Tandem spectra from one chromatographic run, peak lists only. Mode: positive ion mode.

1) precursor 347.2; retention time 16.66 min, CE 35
'135.1','46'
'239.0','8'
'300.3','6'
'301.3','9'
'302.4','5'
'306.1','5'
'311.3','6'
'316.3','4'
'317.4','4'
'319.3','4'
'323.9','4'
'329.2','100'
'330.2','8'
'338.2','12'

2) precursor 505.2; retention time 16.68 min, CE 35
'146.1','5'
'206.1','20'
'208.1','20'
'224.2','7'
'325.3','100'
'343.1','16'
'459.2','5'
'460.4','4'
'486.5','5'
'487.3','14'
'488.3','3'

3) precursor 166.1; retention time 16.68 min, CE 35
'120.0','100'
'124.1','5'
'148.0','4'
'149.1','6'

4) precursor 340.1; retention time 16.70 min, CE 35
'305.2','13'
'322.9','100'

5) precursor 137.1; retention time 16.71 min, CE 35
'81.1','5'
'90.0','100'
'91.0','4'
'95.0','6'
'109.0','4'
'119.0','5'
'120.0','5'

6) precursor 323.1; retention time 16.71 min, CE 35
'305.2','100'

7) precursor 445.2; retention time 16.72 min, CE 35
'149.2','7'
'164.2','4'
'182.2','11'
'245.2','10'
'246.2','65'
'303.3','8'
'304.2','8'
'321.0','6'
'399.1','4'
'427.2','100'

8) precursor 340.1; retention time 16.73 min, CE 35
'305.2','13'
'322.9','100'

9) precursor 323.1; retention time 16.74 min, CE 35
'305.1','100'

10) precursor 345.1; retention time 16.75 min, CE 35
'156.1','100'
'184.1','3'
'212.1','18'
'230.1','23'
'299.2','3'
'326.4','16'
'327.2','99'
'328.2','4'
'335.6','4'

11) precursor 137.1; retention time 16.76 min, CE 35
'81.1','4'
'90.0','100'
'91.0','4'
'95.1','5'
'119.0','4'
'120.0','6'

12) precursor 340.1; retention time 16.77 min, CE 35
'305.2','12'
'322.9','100'

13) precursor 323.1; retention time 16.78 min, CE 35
'305.2','100'

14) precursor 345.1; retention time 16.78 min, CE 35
'135.2','3'
'156.0','98'
'184.1','3'
'212.1','15'
'230.0','17'
'301.2','4'
'326.3','12'
'327.1','100'
'335.4','4'

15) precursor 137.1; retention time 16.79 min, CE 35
'81.0','4'
'90.0','100'
'91.1','3'
'95.1','5'
'118.9','4'
'120.0','7'

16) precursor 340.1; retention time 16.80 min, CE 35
'305.2','12'
'322.9','100'

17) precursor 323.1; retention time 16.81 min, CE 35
'304.3','4'
'305.2','100'

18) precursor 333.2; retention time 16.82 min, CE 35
'238.1','5'
'255.9','100'
'314.5','4'
'315.2','8'
'315.9','55'

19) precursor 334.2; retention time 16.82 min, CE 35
'239.1','4'
'257.0','100'
'315.5','4'
'316.2','7'
'316.8','51'

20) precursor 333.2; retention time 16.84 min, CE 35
'238.1','6'
'239.2','4'
'254.5','18'
'255.2','93'
'256.1','100'
'257.0','46'
'313.7','4'
'314.3','14'
'315.0','66'
'315.9','71'
'317.0','20'

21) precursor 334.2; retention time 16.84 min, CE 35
'239.1','5'
'256.1','16'
'257.1','100'
'274.1','4'
'316.2','20'
'317.0','50'

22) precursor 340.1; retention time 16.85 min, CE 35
'233.2','5'
'280.2','4'
'294.1','5'
'295.2','10'
'305.0','15'
'321.4','3'
'322.9','100'

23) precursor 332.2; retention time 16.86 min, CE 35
'237.0','5'
'254.9','100'
'313.6','3'
'314.3','15'
'315.0','45'
'323.0','4'

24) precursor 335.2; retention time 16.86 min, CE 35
'240.0','4'
'257.9','100'
'275.3','3'
'317.1','32'
'318.0','49'

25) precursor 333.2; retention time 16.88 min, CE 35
'237.1','4'
'238.2','5'
'254.1','6'
'255.1','70'
'256.0','100'
'257.0','30'
'314.2','15'
'315.0','61'
'315.9','67'
'317.1','17'

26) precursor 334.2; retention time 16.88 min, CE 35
'239.1','5'
'256.4','24'
'257.2','100'
'315.6','6'
'316.7','95'

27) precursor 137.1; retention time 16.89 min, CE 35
'81.1','3'
'90.0','100'
'91.1','5'
'95.1','5'
'119.0','5'
'120.1','6'

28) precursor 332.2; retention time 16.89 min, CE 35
'237.1','6'
'254.5','18'
'255.1','100'
'285.3','3'
'286.4','3'
'287.2','4'
'290.7','3'
'314.2','52'
'315.0','61'
'323.0','11'

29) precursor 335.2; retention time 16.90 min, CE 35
'240.2','4'
'258.0','100'
'275.0','6'
'285.2','4'
'289.2','5'
'290.2','4'
'291.2','4'
'299.2','7'
'317.2','75'
'318.1','47'
'326.0','4'

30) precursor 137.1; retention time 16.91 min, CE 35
'81.0','6'
'89.0','29'
'90.1','100'
'91.0','14'
'95.1','6'
'109.0','4'
'119.0','7'
'120.0','8'

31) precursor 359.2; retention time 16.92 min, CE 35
'192.2','4'
'257.1','15'
'299.2','5'
'305.4','6'
'315.3','9'
'316.2','5'
'325.1','25'
'326.2','6'
'337.5','4'
'342.6','14'
'343.2','100'
'344.1','25'
'351.7','6'
'352.6','5'

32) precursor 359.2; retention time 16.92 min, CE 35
'255.2','6'
'256.1','25'
'297.2','6'
'299.4','6'
'313.1','5'
'315.3','6'
'316.1','6'
'324.1','28'
'325.1','9'
'341.5','13'
'342.2','100'
'343.0','19'
'350.6','6'
'351.5','5'

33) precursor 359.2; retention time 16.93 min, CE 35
'237.0','4'
'255.0','19'
'299.2','4'
'300.3','7'
'304.9','4'
'313.0','9'
'314.2','10'
'315.4','4'
'322.9','19'
'324.2','5'
'341.1','100'
'342.3','19'
'344.0','6'
'350.2','10'

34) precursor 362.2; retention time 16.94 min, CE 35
'225.2','5'
'255.1','5'
'258.1','27'
'299.2','13'
'316.2','9'
'317.2','11'
'321.1','7'
'325.5','4'
'326.3','28'
'343.5','32'
'344.2','100'
'345.0','40'
'352.8','16'
'353.9','5'

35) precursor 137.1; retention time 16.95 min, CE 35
'81.1','6'
'89.0','30'
'90.0','100'
'91.1','15'
'95.0','6'
'109.0','4'
'115.6','3'
'116.9','4'
'119.1','9'
'120.0','8'

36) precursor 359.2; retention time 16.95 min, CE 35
'256.1','5'
'257.0','22'
'299.2','5'
'306.9','6'
'314.8','8'
'316.4','6'
'325.0','37'
'326.0','10'
'329.2','4'
'337.5','4'
'342.5','14'
'343.2','100'
'344.2','15'
'352.0','8'

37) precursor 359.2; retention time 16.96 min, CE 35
'238.1','5'
'256.0','23'
'273.9','4'
'300.3','8'
'313.4','4'
'314.3','8'
'315.3','6'
'316.4','6'
'324.0','25'
'325.0','4'
'342.1','100'
'343.2','15'
'350.7','6'
'351.6','5'

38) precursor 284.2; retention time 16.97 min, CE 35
'239.2','100'

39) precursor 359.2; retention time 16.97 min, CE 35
'255.0','26'
'282.2','7'
'299.2','15'
'300.4','17'
'312.3','15'
'313.3','15'
'322.6','11'
'323.2','20'
'324.2','13'
'326.9','9'
'328.1','8'
'340.5','11'
'341.1','100'
'342.3','27'

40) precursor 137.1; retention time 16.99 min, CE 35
'81.1','4'
'90.0','100'
'91.0','4'
'95.0','6'
'118.9','4'
'120.0','7'

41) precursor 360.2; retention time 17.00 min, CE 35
'238.1','6'
'256.0','17'
'297.3','15'
'313.4','33'
'314.3','10'
'315.3','9'
'323.9','18'
'324.9','11'
'327.6','4'
'331.5','10'
'337.0','6'
'342.1','100'
'343.0','25'
'351.1','10'

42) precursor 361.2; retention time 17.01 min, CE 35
'143.2','7'
'257.2','13'
'272.3','9'
'314.3','13'
'315.2','7'
'316.2','7'
'320.0','8'
'325.1','25'
'326.0','8'
'338.3','6'
'342.3','7'
'343.2','100'
'344.2','33'
'352.0','17'

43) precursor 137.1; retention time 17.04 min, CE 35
'81.1','4'
'90.0','100'
'91.1','4'
'95.1','5'
'118.9','4'
'120.0','6'

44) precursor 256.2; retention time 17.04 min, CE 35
'166.1','11'
'210.2','5'
'214.4','5'
'215.0','13'
'227.3','6'
'228.2','4'
'235.7','4'
'238.2','26'
'239.2','100'
'241.2','6'
'244.5','6'
'246.9','4'
'256.1','6'

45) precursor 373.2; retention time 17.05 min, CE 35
'238.0','14'
'255.4','27'
'256.2','100'
'313.3','5'
'322.2','8'
'328.1','4'
'329.0','6'
'330.2','5'
'339.3','16'
'340.1','32'
'356.6','12'
'357.4','29'
'358.3','6'
'365.8','6'

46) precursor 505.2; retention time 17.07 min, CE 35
'224.2','8'
'226.2','4'
'242.3','9'
'343.2','100'
'487.2','5'

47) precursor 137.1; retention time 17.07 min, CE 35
'81.0','4'
'90.0','100'
'91.0','4'
'95.0','5'
'118.9','5'
'120.0','6'

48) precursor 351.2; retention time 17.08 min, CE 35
'122.1','13'
'168.0','21'
'169.0','57'
'170.1','27'
'177.1','18'
'306.2','25'
'307.2','37'
'308.3','11'
'311.3','39'
'312.3','13'
'329.1','44'
'330.1','20'
'335.3','84'
'336.0','100'

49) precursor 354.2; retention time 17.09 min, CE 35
'122.1','7'
'123.1','10'
'168.4','6'
'169.1','32'
'170.0','38'
'271.0','6'
'291.3','9'
'292.3','6'
'307.2','38'
'308.3','33'
'312.4','6'
'330.2','11'
'335.7','14'
'336.7','100'

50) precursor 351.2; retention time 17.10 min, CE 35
'122.1','8'
'123.1','6'
'167.0','13'
'168.0','37'
'169.0','45'
'170.0','24'
'306.3','11'
'307.3','19'
'308.3','11'
'311.3','7'
'329.1','11'
'333.8','10'
'334.8','100'
'335.8','77'

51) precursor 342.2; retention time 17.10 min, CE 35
'117.1','16'
'163.0','56'
'323.6','6'
'324.8','100'

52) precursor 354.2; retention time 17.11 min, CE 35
'122.1','12'
'123.1','20'
'169.0','58'
'170.1','59'
'269.8','14'
'270.8','14'
'291.3','14'
'292.3','15'
'307.2','60'
'308.2','57'
'329.9','17'
'335.7','24'
'336.4','100'
'337.1','57'

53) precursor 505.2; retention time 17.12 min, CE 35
'224.2','9'
'226.3','4'
'242.2','8'
'343.2','100'
'487.3','4'

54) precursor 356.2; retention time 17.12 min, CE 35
'183.1','9'
'190.1','10'
'191.1','11'
'201.2','10'
'208.2','10'
'219.3','49'
'294.2','9'
'295.3','22'
'310.2','29'
'311.2','100'
'312.3','17'
'322.3','8'
'340.2','79'
'341.0','46'

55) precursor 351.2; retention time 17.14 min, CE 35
'122.1','13'
'168.2','29'
'169.2','44'
'170.1','22'
'269.7','12'
'306.2','27'
'307.3','43'
'311.3','35'
'312.3','13'
'329.1','44'
'330.0','21'
'334.6','22'
'335.3','100'
'336.0','99'

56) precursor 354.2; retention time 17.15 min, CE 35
'122.1','13'
'123.0','15'
'169.0','55'
'170.0','62'
'270.3','14'
'291.3','17'
'292.3','10'
'307.2','48'
'308.2','53'
'312.4','12'
'330.1','13'
'335.3','13'
'336.3','100'
'337.0','95'

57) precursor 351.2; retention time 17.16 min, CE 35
'120.1','5'
'121.0','4'
'166.0','9'
'167.0','18'
'168.0','20'
'169.0','9'
'182.3','3'
'289.3','5'
'304.4','7'
'305.3','12'
'315.3','8'
'333.2','100'
'334.1','60'
'341.8','4'

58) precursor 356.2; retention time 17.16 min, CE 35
'183.2','9'
'190.2','11'
'191.2','10'
'201.2','11'
'208.2','8'
'219.2','66'
'295.3','26'
'310.3','22'
'311.3','99'
'312.2','22'
'322.2','12'
'339.7','14'
'340.3','100'
'341.1','68'

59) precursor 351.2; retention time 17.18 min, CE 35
'122.2','5'
'168.0','8'
'169.0','15'
'169.9','9'
'306.2','6'
'307.3','13'
'308.1','6'
'311.2','17'
'312.3','10'
'317.2','5'
'329.1','28'
'330.1','12'
'335.2','100'
'336.1','27'

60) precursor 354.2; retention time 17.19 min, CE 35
'123.0','6'
'169.1','24'
'170.1','15'
'291.1','7'
'307.2','19'
'308.2','22'
'309.3','8'
'312.3','6'
'313.2','5'
'318.2','8'
'330.2','11'
'331.2','6'
'336.2','100'
'337.1','42'

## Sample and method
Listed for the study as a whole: Medicago truncatula, blank sample
Instrument: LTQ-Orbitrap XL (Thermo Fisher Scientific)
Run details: treatment: 13C-labeled; tissue: shoot; organism: Medicago truncatula; cultivar: Jemalong A17
Study: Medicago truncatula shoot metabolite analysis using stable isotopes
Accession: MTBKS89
